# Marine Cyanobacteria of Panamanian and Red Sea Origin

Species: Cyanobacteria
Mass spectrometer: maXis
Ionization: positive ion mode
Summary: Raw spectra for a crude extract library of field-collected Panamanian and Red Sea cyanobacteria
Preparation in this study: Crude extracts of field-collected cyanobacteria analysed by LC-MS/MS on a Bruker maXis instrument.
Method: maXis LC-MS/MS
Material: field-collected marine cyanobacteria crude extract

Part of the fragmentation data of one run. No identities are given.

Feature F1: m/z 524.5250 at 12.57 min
- 244.226 | 5
- 254.283 | 7
- 266.285 | 21
- 284.297 | 25
- 285.294 | 4
- 452.424 | 3
- 454.440 | 18
- 455.440 | 5
- 456.457 | 32
- 457.459 | 10
- 458.467 | 3
- 492.472 | 4
- 510.488 | 58
- 511.490 | 3
- 522.503 | 19
- 524.520 | 100

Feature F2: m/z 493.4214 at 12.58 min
- 100.077 | 9
- 107.086 | 9
- 211.146 | 5
- 237.117 | 7
- 250.162 | 13
- 251.164 | 7
- 291.807 | 8
- 308.201 | 12
- 322.249 | 17
- 420.327 | 16
- 422.347 | 6
- 424.392 | 7
- 426.405 | 5
- 445.358 | 5
- 472.404 | 7
- 475.436 | 10
- 478.472 | 7
- 493.415 | 100

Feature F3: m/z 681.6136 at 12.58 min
- 251.142 | 6
- 279.134 | 6
- 335.198 | 11
- 335.267 | 5
- 391.258 | 5
- 465.333 | 10
- 466.336 | 10
- 521.394 | 7
- 522.415 | 5
- 538.531 | 7
- 539.542 | 4
- 600.549 | 4
- 677.573 | 5
- 678.445 | 6
- 678.572 | 26
- 678.641 | 10
- 679.589 | 64
- 681.604 | 100

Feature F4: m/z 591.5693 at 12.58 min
- 105.069 | 13
- 269.229 | 5
- 320.301 | 5
- 370.348 | 5
- 413.404 | 4
- 468.413 | 5
- 517.436 | 5
- 518.429 | 5
- 522.496 | 6
- 523.504 | 6
- 524.516 | 9
- 548.488 | 5
- 570.487 | 6
- 588.479 | 8
- 588.551 | 100
- 589.410 | 7
- 589.551 | 55
- 591.565 | 97

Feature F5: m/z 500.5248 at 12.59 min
- 427.407 | 1
- 428.422 | 2
- 429.428 | 2
- 430.441 | 19
- 431.444 | 6
- 497.416 | 3
- 497.488 | 1
- 498.422 | 2
- 498.502 | 17
- 500.519 | 100

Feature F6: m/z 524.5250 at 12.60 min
- 244.228 | 3
- 254.287 | 4
- 266.286 | 18
- 284.296 | 15
- 452.426 | 3
- 453.423 | 3
- 454.437 | 17
- 455.445 | 7
- 456.456 | 40
- 457.458 | 17
- 458.465 | 4
- 492.473 | 7
- 510.487 | 63
- 511.486 | 4
- 522.502 | 18
- 522.592 | 3
- 524.518 | 100

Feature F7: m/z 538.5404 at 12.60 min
- 157.103 | 4
- 294.314 | 5
- 299.308 | 3
- 356.322 | 3
- 404.219 | 3
- 420.416 | 4
- 424.386 | 4
- 466.434 | 4
- 468.458 | 5
- 469.458 | 6
- 470.471 | 5
- 472.418 | 3
- 490.431 | 3
- 518.534 | 5
- 519.534 | 3
- 535.507 | 10
- 536.517 | 31
- 538.533 | 100

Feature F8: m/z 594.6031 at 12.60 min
- 105.069 | 9
- 283.258 | 3
- 427.393 | 3
- 429.412 | 3
- 431.427 | 4
- 454.435 | 3
- 481.466 | 3
- 522.495 | 4
- 524.515 | 8
- 525.513 | 4
- 527.494 | 4
- 573.532 | 3
- 579.524 | 3
- 590.570 | 4
- 591.562 | 32
- 592.497 | 8
- 592.572 | 47
- 594.594 | 100

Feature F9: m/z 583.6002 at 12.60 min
- 105.070 | 5
- 135.111 | 3
- 311.273 | 3
- 440.422 | 3
- 482.474 | 6
- 510.502 | 6
- 511.500 | 4
- 512.517 | 4
- 513.516 | 3
- 515.527 | 3
- 516.455 | 3
- 530.467 | 8
- 580.502 | 11
- 580.577 | 56
- 581.282 | 3
- 581.507 | 8
- 581.582 | 47
- 583.595 | 100

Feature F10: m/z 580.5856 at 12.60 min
- 105.070 | 8
- 354.268 | 4
- 381.297 | 4
- 447.414 | 6
- 448.434 | 4
- 494.440 | 4
- 510.503 | 12
- 511.506 | 4
- 512.450 | 4
- 512.518 | 7
- 513.484 | 4
- 541.472 | 4
- 559.495 | 6
- 571.790 | 4
- 577.547 | 8
- 578.436 | 9
- 578.562 | 34
- 580.577 | 100

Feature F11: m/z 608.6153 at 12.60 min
- 105.071 | 8
- 136.060 | 8
- 254.245 | 5
- 295.119 | 5
- 313.126 | 6
- 462.418 | 6
- 536.516 | 7
- 538.534 | 14
- 539.528 | 6
- 541.500 | 6
- 549.517 | 5
- 604.580 | 9
- 605.578 | 72
- 606.317 | 5
- 606.439 | 14
- 606.515 | 17
- 606.589 | 67
- 608.608 | 100

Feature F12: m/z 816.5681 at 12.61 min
- 265.103 | 10
- 277.106 | 16
- 283.122 | 12
- 287.092 | 9
- 293.174 | 15
- 305.099 | 17
- 306.103 | 10
- 323.113 | 31
- 539.265 | 12
- 756.535 | 23
- 757.532 | 12
- 759.500 | 18
- 813.565 | 12
- 813.672 | 13
- 814.547 | 14
- 814.657 | 17
- 814.704 | 16
- 816.559 | 100

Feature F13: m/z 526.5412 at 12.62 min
- 109.099 | 1
- 254.283 | 1
- 266.284 | 5
- 267.291 | 1
- 284.295 | 5
- 285.296 | 1
- 454.441 | 3
- 455.444 | 1
- 456.457 | 17
- 457.458 | 4
- 458.465 | 2
- 492.475 | 1
- 510.487 | 8
- 511.492 | 2
- 523.503 | 1
- 524.519 | 20
- 526.535 | 100

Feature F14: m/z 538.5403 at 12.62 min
- 273.795 | 2
- 282.279 | 3
- 284.297 | 3
- 292.296 | 3
- 294.318 | 3
- 384.363 | 2
- 424.396 | 4
- 443.421 | 4
- 452.391 | 3
- 466.440 | 6
- 468.454 | 14
- 469.457 | 3
- 470.467 | 4
- 471.472 | 3
- 518.532 | 4
- 535.505 | 9
- 536.521 | 35
- 538.534 | 100

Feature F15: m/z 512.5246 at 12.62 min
- 109.101 | 3
- 165.094 | 3
- 428.430 | 2
- 440.423 | 6
- 441.422 | 4
- 442.440 | 11
- 443.443 | 3
- 444.454 | 3
- 458.462 | 2
- 468.433 | 2
- 497.492 | 2
- 509.266 | 2
- 509.362 | 4
- 509.503 | 2
- 510.258 | 3
- 510.361 | 5
- 510.502 | 47
- 512.517 | 100

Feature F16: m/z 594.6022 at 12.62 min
- 105.070 | 3
- 133.105 | 2
- 330.318 | 2
- 429.413 | 4
- 431.422 | 3
- 442.708 | 2
- 454.456 | 3
- 523.500 | 2
- 524.518 | 6
- 525.520 | 3
- 535.503 | 2
- 536.525 | 2
- 551.496 | 2
- 591.561 | 17
- 592.360 | 2
- 592.420 | 2
- 592.575 | 43
- 594.595 | 100

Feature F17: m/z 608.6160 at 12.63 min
- 105.072 | 5
- 146.111 | 5
- 223.056 | 4
- 313.124 | 4
- 356.342 | 4
- 505.431 | 4
- 520.449 | 4
- 534.491 | 4
- 535.505 | 4
- 536.508 | 6
- 538.532 | 10
- 540.518 | 4
- 604.572 | 6
- 605.577 | 59
- 605.728 | 4
- 606.507 | 23
- 606.591 | 73
- 608.610 | 100

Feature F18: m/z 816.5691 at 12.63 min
- 108.085 | 10
- 261.105 | 11
- 277.104 | 11
- 283.114 | 11
- 287.098 | 12
- 305.099 | 24
- 323.112 | 33
- 324.122 | 12
- 362.160 | 15
- 538.255 | 11
- 539.263 | 16
- 756.533 | 14
- 759.501 | 18
- 761.521 | 10
- 813.672 | 17
- 814.542 | 39
- 814.690 | 28
- 816.558 | 100

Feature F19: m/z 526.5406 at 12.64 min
- 252.268 | 1
- 254.287 | 1
- 266.285 | 1
- 280.227 | 1
- 284.295 | 1
- 454.440 | 3
- 455.447 | 1
- 456.456 | 19
- 457.459 | 4
- 458.467 | 2
- 510.488 | 4
- 511.491 | 1
- 523.505 | 2
- 524.519 | 19
- 526.535 | 100

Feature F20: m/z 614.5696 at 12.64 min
- 105.070 | 7
- 223.061 | 3
- 241.070 | 2
- 297.135 | 3
- 315.144 | 4
- 440.423 | 3
- 544.449 | 5
- 545.451 | 3
- 546.464 | 3
- 547.477 | 3
- 548.483 | 3
- 611.545 | 4
- 611.623 | 21
- 612.406 | 4
- 612.444 | 2
- 612.547 | 23
- 612.619 | 17
- 614.563 | 100

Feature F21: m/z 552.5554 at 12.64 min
- 105.069 | 3
- 165.091 | 4
- 313.182 | 5
- 399.241 | 2
- 453.426 | 2
- 480.456 | 4
- 481.448 | 2
- 482.471 | 8
- 484.478 | 4
- 496.489 | 2
- 534.486 | 2
- 536.501 | 3
- 549.450 | 2
- 549.522 | 5
- 550.533 | 27
- 550.623 | 5
- 550.917 | 2
- 552.550 | 100

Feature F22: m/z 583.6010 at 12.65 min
- 105.069 | 8
- 122.093 | 4
- 145.107 | 3
- 310.268 | 4
- 457.440 | 3
- 494.421 | 4
- 495.435 | 3
- 510.502 | 10
- 512.522 | 5
- 513.525 | 3
- 514.462 | 4
- 515.531 | 3
- 568.510 | 4
- 580.506 | 7
- 580.580 | 62
- 581.523 | 4
- 581.582 | 70
- 583.594 | 100

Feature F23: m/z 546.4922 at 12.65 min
- 105.070 | 29
- 107.073 | 16
- 117.071 | 24
- 165.092 | 20
- 178.132 | 14
- 210.188 | 20
- 219.185 | 14
- 257.230 | 31
- 272.260 | 24
- 275.244 | 20
- 298.355 | 17
- 378.270 | 15
- 380.300 | 18
- 427.423 | 23
- 543.567 | 42
- 544.490 | 51
- 544.548 | 30
- 546.497 | 100

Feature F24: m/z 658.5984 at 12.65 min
- 105.070 | 13
- 118.066 | 7
- 128.106 | 6
- 160.074 | 24
- 456.461 | 5
- 480.357 | 5
- 512.511 | 8
- 513.519 | 7
- 538.531 | 6
- 558.492 | 6
- 586.529 | 6
- 613.543 | 7
- 654.588 | 13
- 655.588 | 74
- 655.703 | 7
- 656.286 | 5
- 656.601 | 81
- 658.596 | 100

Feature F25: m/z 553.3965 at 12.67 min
- 263.199 | 1
- 300.267 | 1
- 313.182 | 15
- 314.181 | 3
- 315.183 | 1
- 398.395 | 1
- 452.423 | 1
- 481.447 | 1
- 482.473 | 3
- 483.476 | 1
- 484.495 | 1
- 485.502 | 1
- 550.537 | 5
- 550.627 | 3
- 551.464 | 1
- 551.544 | 3
- 551.630 | 1
- 553.391 | 100

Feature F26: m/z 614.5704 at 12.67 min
- 105.071 | 9
- 179.038 | 2
- 195.068 | 2
- 297.143 | 3
- 468.407 | 4
- 510.498 | 3
- 528.499 | 2
- 544.453 | 4
- 545.454 | 3
- 546.466 | 13
- 547.473 | 2
- 548.482 | 7
- 610.550 | 3
- 611.550 | 4
- 611.621 | 27
- 612.551 | 29
- 612.626 | 15
- 614.566 | 100

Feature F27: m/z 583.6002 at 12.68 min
- 105.068 | 8
- 414.298 | 5
- 430.376 | 3
- 482.474 | 5
- 510.496 | 6
- 511.494 | 4
- 512.518 | 4
- 514.520 | 6
- 515.465 | 5
- 517.462 | 4
- 532.505 | 3
- 540.485 | 4
- 568.512 | 3
- 580.581 | 53
- 581.364 | 3
- 581.470 | 6
- 581.580 | 49
- 583.596 | 100

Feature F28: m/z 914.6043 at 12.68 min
- 293.167 | 7
- 333.094 | 8
- 351.110 | 11
- 354.168 | 6
- 360.177 | 6
- 372.181 | 8
- 400.178 | 8
- 401.182 | 7
- 402.186 | 6
- 418.189 | 16
- 419.190 | 8
- 854.577 | 17
- 856.590 | 15
- 857.606 | 8
- 911.656 | 9
- 911.748 | 10
- 912.694 | 7
- 914.593 | 100

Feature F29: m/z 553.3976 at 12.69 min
- 157.100 | 1
- 165.090 | 1
- 263.198 | 1
- 313.181 | 12
- 314.183 | 3
- 482.470 | 2
- 483.480 | 1
- 484.484 | 1
- 550.536 | 2
- 550.625 | 1
- 551.537 | 2
- 551.631 | 1
- 553.391 | 100

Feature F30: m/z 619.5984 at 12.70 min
- 236.238 | 7
- 264.267 | 11
- 546.467 | 6
- 547.470 | 6
- 548.481 | 7
- 604.600 | 16
- 616.576 | 63
- 617.484 | 5
- 617.578 | 91
- 619.590 | 100

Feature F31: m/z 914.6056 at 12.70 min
- 217.082 | 10
- 314.180 | 8
- 316.189 | 10
- 323.115 | 11
- 326.174 | 9
- 332.186 | 9
- 356.177 | 9
- 360.186 | 9
- 378.192 | 14
- 418.183 | 29
- 854.574 | 14
- 855.582 | 12
- 856.576 | 17
- 857.598 | 14
- 910.626 | 10
- 911.640 | 15
- 912.661 | 8
- 914.600 | 100

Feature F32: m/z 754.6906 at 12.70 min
- 141.089 | 5
- 156.103 | 6
- 160.081 | 6
- 224.106 | 6
- 225.142 | 6
- 227.155 | 7
- 394.178 | 5
- 502.387 | 5
- 531.415 | 6
- 720.693 | 5
- 734.577 | 8
- 750.648 | 17
- 751.523 | 11
- 751.655 | 24
- 752.459 | 5
- 752.671 | 80
- 752.806 | 6
- 754.683 | 100

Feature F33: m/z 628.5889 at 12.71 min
- 105.070 | 4
- 118.066 | 2
- 160.076 | 8
- 262.249 | 2
- 426.410 | 2
- 428.419 | 2
- 430.437 | 1
- 505.410 | 1
- 524.514 | 2
- 556.491 | 3
- 557.497 | 2
- 558.504 | 6
- 559.500 | 2
- 560.508 | 1
- 625.552 | 4
- 625.609 | 3
- 626.565 | 33
- 628.581 | 100

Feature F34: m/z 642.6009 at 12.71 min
- 103.055 | 2
- 105.069 | 8
- 111.118 | 2
- 121.065 | 2
- 144.080 | 4
- 498.499 | 3
- 570.461 | 3
- 572.482 | 5
- 574.503 | 4
- 630.616 | 3
- 638.564 | 3
- 638.903 | 2
- 639.485 | 2
- 639.563 | 20
- 640.382 | 2
- 640.469 | 3
- 640.576 | 39
- 642.595 | 100

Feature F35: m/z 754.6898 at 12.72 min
- 105.069 | 6
- 146.122 | 6
- 156.101 | 11
- 199.134 | 5
- 229.132 | 5
- 531.401 | 10
- 558.489 | 6
- 687.507 | 6
- 711.368 | 4
- 735.586 | 5
- 741.523 | 6
- 750.590 | 5
- 750.650 | 12
- 751.413 | 5
- 751.653 | 20
- 752.534 | 7
- 752.669 | 92
- 754.682 | 100

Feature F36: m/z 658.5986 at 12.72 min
- 105.070 | 14
- 118.064 | 8
- 126.067 | 5
- 128.107 | 11
- 160.075 | 13
- 335.326 | 5
- 456.457 | 5
- 512.517 | 8
- 514.541 | 6
- 515.511 | 5
- 552.575 | 6
- 587.505 | 5
- 654.591 | 11
- 655.587 | 63
- 656.370 | 6
- 656.509 | 43
- 656.604 | 100
- 658.591 | 70

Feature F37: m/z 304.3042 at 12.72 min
- 91.056 | 40
- 212.239 | 100

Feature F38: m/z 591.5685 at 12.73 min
- 105.069 | 9
- 121.101 | 8
- 181.136 | 5
- 327.337 | 6
- 440.429 | 5
- 518.458 | 5
- 519.476 | 5
- 521.476 | 7
- 524.515 | 7
- 525.513 | 5
- 531.481 | 6
- 533.484 | 6
- 575.503 | 11
- 588.550 | 100
- 588.618 | 11
- 589.421 | 12
- 589.551 | 75
- 591.564 | 60

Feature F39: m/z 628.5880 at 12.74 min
- 105.070 | 4
- 118.065 | 2
- 122.097 | 3
- 144.077 | 1
- 160.075 | 9
- 558.502 | 5
- 559.505 | 2
- 625.553 | 3
- 626.567 | 32
- 628.582 | 100

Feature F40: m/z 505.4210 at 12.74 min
- 112.075 | 20
- 168.081 | 11
- 237.118 | 7
- 251.162 | 5
- 308.204 | 18
- 309.206 | 6
- 321.239 | 12
- 323.258 | 5
- 337.270 | 7
- 392.336 | 6
- 420.327 | 27
- 421.329 | 6
- 422.326 | 6
- 502.488 | 5
- 502.529 | 5
- 503.421 | 5
- 503.505 | 8
- 505.414 | 100

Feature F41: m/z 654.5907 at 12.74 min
- 105.070 | 7
- 118.066 | 8
- 122.096 | 15
- 144.084 | 9
- 145.083 | 5
- 160.074 | 13
- 161.081 | 6
- 280.086 | 7
- 297.096 | 5
- 512.517 | 6
- 534.530 | 5
- 548.479 | 5
- 587.510 | 6
- 651.465 | 5
- 651.559 | 38
- 652.553 | 60
- 652.630 | 27
- 654.583 | 100

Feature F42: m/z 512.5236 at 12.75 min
- 52.952 | 3
- 163.113 | 3
- 288.271 | 5
- 435.418 | 5
- 440.423 | 6
- 442.445 | 11
- 443.436 | 7
- 444.446 | 4
- 451.415 | 9
- 452.419 | 5
- 454.876 | 3
- 494.476 | 4
- 509.257 | 7
- 509.484 | 4
- 509.524 | 4
- 510.266 | 4
- 510.503 | 16
- 512.518 | 100

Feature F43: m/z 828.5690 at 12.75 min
- 122.094 | 11
- 306.166 | 11
- 334.165 | 31
- 335.169 | 11
- 352.178 | 12
- 374.158 | 22
- 656.411 | 11
- 768.540 | 14
- 769.543 | 13
- 770.553 | 23
- 771.553 | 10
- 825.668 | 10
- 825.704 | 19
- 826.575 | 10
- 826.650 | 15
- 826.704 | 14
- 826.746 | 11
- 828.558 | 100

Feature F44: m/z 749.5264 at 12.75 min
- 219.212 | 1
- 237.221 | 2
- 264.274 | 1
- 311.263 | 4
- 312.258 | 1
- 473.313 | 1
- 495.292 | 21
- 496.294 | 9
- 647.504 | 1
- 745.625 | 2
- 745.698 | 2
- 746.533 | 2
- 746.625 | 3
- 746.690 | 3
- 747.507 | 3
- 747.583 | 2
- 747.644 | 3
- 749.517 | 100

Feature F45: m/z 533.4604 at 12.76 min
- 105.000 | 18
- 106.994 | 4
- 145.101 | 4
- 169.196 | 3
- 273.192 | 9
- 274.227 | 3
- 281.302 | 4
- 282.280 | 12
- 291.197 | 6
- 345.208 | 8
- 435.258 | 3
- 464.422 | 3
- 518.536 | 5
- 530.497 | 4
- 530.552 | 4
- 531.409 | 30
- 531.561 | 4
- 533.456 | 100

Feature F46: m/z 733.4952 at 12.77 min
- 118.068 | 23
- 160.075 | 23
- 205.087 | 22
- 233.081 | 39
- 239.087 | 25
- 251.095 | 32
- 279.088 | 100
- 297.100 | 34
- 391.282 | 23
- 477.342 | 23
- 561.334 | 21
- 673.462 | 27
- 729.609 | 27
- 730.526 | 56
- 730.654 | 85
- 731.525 | 81
- 731.578 | 35
- 731.648 | 76

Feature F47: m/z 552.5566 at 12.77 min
- 131.087 | 5
- 157.105 | 5
- 165.088 | 6
- 205.162 | 5
- 262.249 | 5
- 313.178 | 4
- 460.371 | 6
- 472.367 | 7
- 480.453 | 4
- 482.470 | 12
- 483.472 | 7
- 484.487 | 11
- 534.488 | 5
- 535.490 | 5
- 537.506 | 4
- 550.535 | 28
- 550.628 | 7
- 552.550 | 100

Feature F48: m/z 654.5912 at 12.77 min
- 105.070 | 17
- 122.097 | 10
- 132.082 | 7
- 160.074 | 18
- 279.090 | 7
- 466.289 | 6
- 510.499 | 11
- 586.473 | 8
- 616.518 | 8
- 632.626 | 7
- 633.628 | 10
- 650.538 | 6
- 650.625 | 10
- 651.556 | 32
- 651.627 | 28
- 652.555 | 48
- 652.621 | 42
- 654.586 | 100

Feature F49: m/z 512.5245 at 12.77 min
- 105.082 | 6
- 125.129 | 6
- 165.090 | 15
- 287.148 | 6
- 421.402 | 6
- 435.418 | 15
- 442.440 | 14
- 443.445 | 12
- 444.451 | 9
- 451.413 | 23
- 467.458 | 12
- 468.457 | 6
- 493.457 | 6
- 509.251 | 9
- 509.486 | 6
- 510.265 | 15
- 510.504 | 32
- 512.518 | 100

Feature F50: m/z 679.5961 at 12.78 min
- 105.072 | 7
- 118.063 | 5
- 188.077 | 5
- 413.349 | 5
- 426.410 | 4
- 454.457 | 7
- 533.494 | 5
- 536.509 | 5
- 538.531 | 8
- 539.538 | 8
- 540.541 | 5
- 572.479 | 7
- 675.642 | 7
- 676.550 | 56
- 676.627 | 20
- 677.463 | 10
- 677.571 | 58
- 679.593 | 100

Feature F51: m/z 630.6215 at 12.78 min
- 105.069 | 6
- 160.075 | 6
- 262.253 | 7
- 558.505 | 7
- 627.568 | 18
- 628.583 | 100

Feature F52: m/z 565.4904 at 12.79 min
- 237.223 | 11
- 262.253 | 16
- 263.256 | 11
- 266.249 | 14
- 276.268 | 7
- 311.259 | 100
- 312.264 | 28
- 450.415 | 15
- 496.488 | 21
- 510.467 | 8
- 528.475 | 22
- 546.488 | 47
- 547.474 | 45
- 548.478 | 45
- 549.479 | 8
- 562.536 | 30
- 563.536 | 25
- 565.489 | 31

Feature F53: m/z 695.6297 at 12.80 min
- 103.057 | 10
- 143.114 | 7
- 160.077 | 16
- 184.120 | 6
- 401.358 | 6
- 497.509 | 7
- 523.470 | 7
- 553.553 | 8
- 567.490 | 7
- 680.602 | 10
- 691.632 | 7
- 692.467 | 8
- 692.536 | 11
- 692.607 | 26
- 693.483 | 7
- 693.608 | 39
- 693.684 | 17
- 695.623 | 100

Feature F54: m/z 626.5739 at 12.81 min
- 105.069 | 8
- 160.075 | 11
- 163.076 | 12
- 181.050 | 18
- 181.085 | 9
- 207.065 | 15
- 213.074 | 10
- 235.062 | 10
- 253.073 | 23
- 309.133 | 28
- 327.146 | 10
- 383.208 | 15
- 555.423 | 8
- 558.502 | 15
- 623.623 | 14
- 624.554 | 31
- 624.609 | 25
- 626.567 | 100

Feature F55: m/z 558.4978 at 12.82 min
- 97.103 | 15
- 105.068 | 22
- 270.279 | 17
- 409.440 | 46
- 410.439 | 27
- 485.489 | 22
- 490.434 | 16
- 492.466 | 16
- 514.492 | 16
- 539.529 | 22
- 544.540 | 15
- 555.457 | 25
- 555.571 | 54
- 556.389 | 18
- 556.472 | 19
- 556.514 | 24
- 556.571 | 100
- 558.504 | 99

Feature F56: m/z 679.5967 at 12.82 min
- 105.069 | 14
- 144.082 | 16
- 146.118 | 7
- 311.299 | 6
- 387.373 | 5
- 454.432 | 6
- 490.392 | 5
- 535.528 | 5
- 538.531 | 8
- 540.546 | 5
- 611.363 | 5
- 634.546 | 6
- 663.609 | 6
- 676.550 | 50
- 676.637 | 25
- 677.451 | 6
- 677.571 | 40
- 679.588 | 100

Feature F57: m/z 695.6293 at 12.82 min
- 128.108 | 7
- 144.075 | 5
- 160.072 | 6
- 205.129 | 4
- 261.829 | 5
- 372.357 | 5
- 420.147 | 5
- 552.532 | 5
- 674.572 | 6
- 680.561 | 6
- 691.592 | 5
- 692.457 | 8
- 692.522 | 7
- 692.622 | 36
- 693.476 | 10
- 693.611 | 43
- 693.675 | 20
- 695.625 | 100

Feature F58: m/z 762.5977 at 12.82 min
- 132.077 | 10
- 136.112 | 9
- 146.116 | 9
- 382.233 | 10
- 390.207 | 8
- 426.209 | 9
- 492.334 | 9
- 604.471 | 9
- 650.461 | 18
- 651.478 | 10
- 758.664 | 15
- 759.586 | 18
- 759.650 | 18
- 759.666 | 22
- 759.782 | 10
- 760.640 | 37
- 760.680 | 33
- 762.589 | 100

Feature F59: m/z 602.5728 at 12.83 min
- 105.070 | 5
- 530.471 | 5
- 532.486 | 7
- 599.540 | 7
- 599.619 | 5
- 600.550 | 76
- 602.565 | 100

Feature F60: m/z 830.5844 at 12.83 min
- 122.096 | 5
- 260.165 | 6
- 277.105 | 5
- 288.158 | 5
- 295.117 | 14
- 332.151 | 6
- 334.163 | 18
- 352.179 | 12
- 656.407 | 5
- 658.426 | 5
- 719.458 | 6
- 770.553 | 16
- 771.548 | 7
- 827.653 | 5
- 827.692 | 7
- 828.558 | 26
- 828.681 | 13
- 830.573 | 100
